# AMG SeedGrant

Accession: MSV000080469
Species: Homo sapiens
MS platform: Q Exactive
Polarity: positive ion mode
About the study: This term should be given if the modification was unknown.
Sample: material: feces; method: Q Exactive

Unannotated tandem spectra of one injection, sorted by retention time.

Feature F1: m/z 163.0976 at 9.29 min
mass/charge Abund
81.0453 533
82.0531 647
95.0608 94
97.0764 29
98.0716 32
120.0556 27
121.0761 45
122.0714 731
123.0792 890
136.0868 273
140.0817 127
146.0711 57
163.0976 999

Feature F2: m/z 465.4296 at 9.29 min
mass/charge Abund
81.0705 233
83.0862 110
95.0858 192
97.1017 174
109.1016 156
111.1169 97
121.1014 100
123.1168 136
125.1324 39
141.1269 231
191.1805 37
239.2367 124
291.2674 131
401.4137 396
419.4251 528
429.4099 195
447.4192 999
465.4295 30

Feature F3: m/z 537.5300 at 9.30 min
mass/charge Abund
281.2946 554
282.2787 999
299.3051 561
537.5349 688

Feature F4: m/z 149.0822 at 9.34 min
mass/charge Abund
81.0454 62
85.0403 44
107.0606 98
108.0567 173
108.0685 817
109.0764 47
121.0285 65
122.0714 381
140.0818 125
149.0822 999

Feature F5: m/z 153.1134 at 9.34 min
mass/charge Abund
85.0765 86
95.0608 151
109.0763 48
110.0715 157
111.0796 178
111.0918 216
112.0872 999
136.0868 312
153.1133 612

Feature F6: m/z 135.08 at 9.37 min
mass/charge Abund
84.0324 94
93.0452 960
94.0530 999
95.0609 34
135.0791 894

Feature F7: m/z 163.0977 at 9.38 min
mass/charge Abund
81.0453 497
82.0531 563
95.0609 86
97.0766 32
98.0716 44
120.0557 28
121.0762 36
122.0714 783
123.0792 806
136.0869 256
140.0817 127
146.0712 65
163.0976 999

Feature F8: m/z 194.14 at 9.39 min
mass/charge Abund
83.0609 122
85.0764 170
95.0609 92
97.0765 89
98.0717 30
109.0764 114
110.0716 203
111.0919 375
112.0873 439
114.1025 26
122.0720 29
124.0873 38
125.0824 26
126.1029 85
135.0671 31
135.0915 27
136.0869 473
137.0822 35
148.0871 26
150.1023 103
151.0977 211
152.0931 114
152.1178 160
153.1134 411
154.0847 26
167.1288 34
177.1133 620
194.1401 999

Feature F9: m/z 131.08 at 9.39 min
mass/charge Abund
85.0766 576
87.0046 177
87.0446 33
88.0047 999
89.9405 93
97.0100 880
98.0477 117
106.0153 90
107.9507 81
113.9639 88
115.9643 338
116.9720 92
121.9661 37
131.0816 95

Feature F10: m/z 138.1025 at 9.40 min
mass/charge Abund
80.0500 57
81.0453 29
81.0578 14
82.0530 16
82.0655 38
83.0610 57
84.0561 24
94.0656 37
95.0607 105
96.0560 66
96.0811 29
97.0401 45
97.0764 290
98.0841 22
109.0765 13
110.0721 24
111.0919 51
121.0762 228
138.1025 999

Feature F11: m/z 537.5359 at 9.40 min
mass/charge Abund
281.2947 558
282.2787 999
299.3052 537
537.5349 721

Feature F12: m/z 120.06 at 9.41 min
mass/charge Abund
79.0296 941
80.0375 91
93.0451 999

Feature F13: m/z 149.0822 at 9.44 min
mass/charge Abund
81.0453 66
83.0611 24
85.0401 63
95.0611 23
107.0605 114
108.0569 160
108.0685 748
121.0285 33
122.0714 362
140.0815 158
149.0822 999

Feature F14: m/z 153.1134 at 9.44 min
mass/charge Abund
85.0765 93
95.0608 145
109.0764 36
110.0715 131
111.0796 137
111.0918 235
112.0871 999
136.0869 313
153.1132 546

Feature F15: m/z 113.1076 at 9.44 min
mass/charge Abund
79.0548 37
81.0577 34
82.0656 35
83.0609 416
84.0813 32
85.0764 38
86.0606 47
95.0607 52
96.0812 999
113.1075 693

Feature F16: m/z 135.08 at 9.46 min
mass/charge Abund
84.0323 87
93.0451 977
94.0530 999
95.0608 36
108.0683 33
135.0790 955

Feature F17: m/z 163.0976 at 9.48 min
mass/charge Abund
81.0452 396
82.0531 505
83.0609 34
95.0607 84
97.0764 30
98.0715 39
107.0606 22
110.0714 24
120.0560 31
121.0761 39
122.0714 691
123.0792 667
136.0868 259
140.0817 144
146.0712 55
163.0976 999

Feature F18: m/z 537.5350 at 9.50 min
mass/charge Abund
281.2945 640
282.2787 999
299.3051 622
537.5347 890

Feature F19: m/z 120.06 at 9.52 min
mass/charge Abund
79.0296 701
80.0375 106
93.0452 999

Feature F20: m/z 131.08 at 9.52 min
mass/charge Abund
85.0765 406
87.0047 105
88.0047 999
89.9404 63
97.0099 782
98.0480 95
106.0149 51
107.9508 75
113.9640 75
115.9643 301
116.9721 71
121.9664 44
131.0817 66

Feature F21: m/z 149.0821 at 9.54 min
mass/charge Abund
81.0452 68
85.0403 57
107.0608 110
108.0569 171
108.0685 921
109.0639 34
121.0281 36
122.0714 426
140.0819 158
149.0823 999

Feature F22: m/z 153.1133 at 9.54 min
mass/charge Abund
85.0765 95
95.0607 166
109.0765 42
110.0715 134
111.0797 137
111.0918 239
112.0871 999
136.0868 326
153.1132 540

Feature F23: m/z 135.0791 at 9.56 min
mass/charge Abund
84.0322 86
93.0452 947
94.0529 999
95.0609 42
135.0790 987

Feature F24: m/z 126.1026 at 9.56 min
mass/charge Abund
81.0453 22
82.0657 111
83.0609 54
84.0561 73
84.0814 81
85.0765 360
86.0843 190
96.0811 25
97.0764 20
99.0920 57
109.0763 441
126.1026 999

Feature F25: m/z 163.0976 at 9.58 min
mass/charge Abund
81.0453 450
82.0531 516
95.0607 79
97.0764 34
107.0607 27
120.0559 26
121.0761 41
122.0714 686
123.0792 668
136.0869 273
140.0816 99
146.0714 55
163.0976 999

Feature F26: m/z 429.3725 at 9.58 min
mass/charge Abund
85.1016 23
149.0959 56
163.1118 113
165.0909 562
175.1116 34
177.0907 39
191.1065 38
205.1221 83
219.1380 61
401.3420 32
429.3721 999

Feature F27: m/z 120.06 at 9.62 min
mass/charge Abund
79.0296 617
80.0375 52
93.0452 999

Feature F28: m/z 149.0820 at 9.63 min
mass/charge Abund
81.0452 104
83.0609 36
85.0400 63
95.0608 35
107.0606 118
108.0569 169
108.0685 947
109.0637 35
109.0764 47
121.0285 68
122.0714 420
132.0555 48
140.0817 142
149.0822 999

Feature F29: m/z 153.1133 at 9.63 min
mass/charge Abund
85.0765 90
95.0608 162
109.0763 39
110.0715 117
111.0798 105
111.0919 234
112.0872 999
136.0868 306
153.1133 484

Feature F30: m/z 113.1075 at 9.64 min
mass/charge Abund
79.0548 41
81.0578 42
82.0657 33
83.0609 271
86.0606 30
90.0012 30
95.0607 39
96.0812 999
113.1075 659

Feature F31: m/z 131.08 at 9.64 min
mass/charge Abund
85.0765 323
87.0045 87
88.0047 999
89.9403 65
97.0099 843
97.0846 33
98.0477 55
106.0151 49
107.9506 79
113.9640 53
115.9642 295
116.9721 74
131.0813 73

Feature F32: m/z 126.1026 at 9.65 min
mass/charge Abund
81.0453 16
82.0657 96
83.0609 56
84.0563 38
84.0813 75
85.0403 14
85.0766 380
86.0844 192
96.0813 21
97.0764 21
99.0921 49
109.0763 445
111.0794 15
112.0633 14
126.1027 999

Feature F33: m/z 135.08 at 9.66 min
mass/charge Abund
84.0324 76
93.0452 925
94.0530 999
95.0608 44
108.0686 34
135.0791 918

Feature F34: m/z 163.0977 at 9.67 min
mass/charge Abund
81.0452 390
82.0531 482
83.0608 28
95.0608 101
121.0762 33
122.0714 708
123.0792 656
136.0868 289
140.0816 84
146.0713 78
163.0976 999

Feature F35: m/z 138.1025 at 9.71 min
mass/charge Abund
80.0500 65
81.0454 32
82.0530 12
82.0657 49
83.0609 57
84.0562 22
84.0812 10
94.0655 50
95.0608 100
96.0560 62
96.0811 30
97.0401 50
97.0764 315
98.0843 32
108.0559 11
109.0764 16
110.0719 20
111.0554 15
111.0920 57
120.0559 10
121.0762 251
138.1024 999

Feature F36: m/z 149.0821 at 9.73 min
mass/charge Abund
81.0454 65
85.0401 50
107.0607 126
108.0573 125
108.0685 999
109.0636 41
121.0284 55
122.0713 348
140.0819 105
149.0821 716

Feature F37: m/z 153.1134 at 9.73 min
mass/charge Abund
85.0765 76
95.0608 165
109.0763 37
110.0715 108
111.0797 98
111.0919 215
112.0872 999
136.0868 312
153.1132 541

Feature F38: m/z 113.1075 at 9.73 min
mass/charge Abund
79.0547 32
81.0578 37
82.0657 39
83.0609 292
86.0604 31
95.0607 42
96.0812 999
113.1075 639

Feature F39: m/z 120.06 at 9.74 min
mass/charge Abund
79.0296 712
80.0374 82
93.0452 999

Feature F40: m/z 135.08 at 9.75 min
mass/charge Abund
83.0246 35
84.0323 107
93.0452 999
94.0530 963
95.0607 40
108.0686 31
135.0789 985

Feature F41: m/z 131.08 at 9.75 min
mass/charge Abund
85.0765 288
87.0046 120
88.0047 999
89.9405 74
97.0099 765
98.0479 44
106.0151 46
107.9508 59
113.9637 54
115.9642 320
116.9721 98
131.0813 69

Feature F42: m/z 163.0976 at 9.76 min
mass/charge Abund
81.0453 508
82.0531 612
95.0609 105
97.0764 26
98.0717 36
121.0762 35
122.0714 656
123.0792 846
136.0868 281
140.0816 92
146.0710 49
163.0976 999

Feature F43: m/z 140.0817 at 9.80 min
mass/charge Abund
81.0215 54
81.0453 46
82.0656 98
84.0450 32
95.0608 39
96.0811 47
97.0764 152
98.0717 999
98.0966 35
98.9617 31
99.0557 416
99.0920 143
100.0635 55
111.0918 75
112.0871 34
116.9721 306
122.0714 497
123.0555 76
123.0917 278
140.0817 675

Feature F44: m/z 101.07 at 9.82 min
mass/charge Abund
83.0244 37
83.0609 29
84.0452 39
84.0687 182
84.0813 841
86.0843 97
101.0713 999

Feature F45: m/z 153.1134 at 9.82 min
mass/charge Abund
85.0765 74
95.0608 144
109.0762 33
110.0715 110
111.0797 142
111.0919 224
112.0872 999
136.0868 272
153.1133 485

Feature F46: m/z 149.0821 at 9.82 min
mass/charge Abund
81.0452 91
83.0609 35
85.0400 65
95.0606 35
107.0607 127
108.0570 165
108.0685 980
109.0636 33
109.0762 45
121.0286 56
122.0714 419
132.0558 30
140.0817 134
149.0821 999

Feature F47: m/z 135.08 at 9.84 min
mass/charge Abund
84.0324 83
93.0452 974
94.0530 999
95.0608 36
135.0790 952

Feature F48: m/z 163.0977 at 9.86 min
mass/charge Abund
81.0453 508
82.0531 641
95.0608 86
97.0765 36
98.0717 44
121.0761 37
122.0714 710
123.0792 859
136.0868 277
140.0817 145
146.0712 57
163.0976 999

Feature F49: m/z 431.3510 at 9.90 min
mass/charge Abund
83.0862 122
85.1017 174
95.0863 38
97.1019 108
99.0450 46
111.1173 38
123.1168 42
135.1173 38
137.0597 95
151.0753 170
165.0917 48
167.0701 529
177.0909 81
179.1069 89
189.0907 43
193.0871 97
193.1232 83
203.1075 79
205.1221 41
207.1018 98
217.1224 131
221.1182 38
371.3316 86
385.3474 188
389.3406 365
403.3566 215
413.3409 174
431.3507 999

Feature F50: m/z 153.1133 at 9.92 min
mass/charge Abund
85.0765 87
95.0608 170
109.0763 36
110.0716 114
111.0796 148
111.0918 207
112.0871 999
136.0868 316
153.1132 495

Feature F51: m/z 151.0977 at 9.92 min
mass/charge Abund
83.0609 58
84.0562 54
93.0451 26
109.0763 83
110.0716 555
111.0794 747
124.0870 140
134.0713 123
151.0977 999
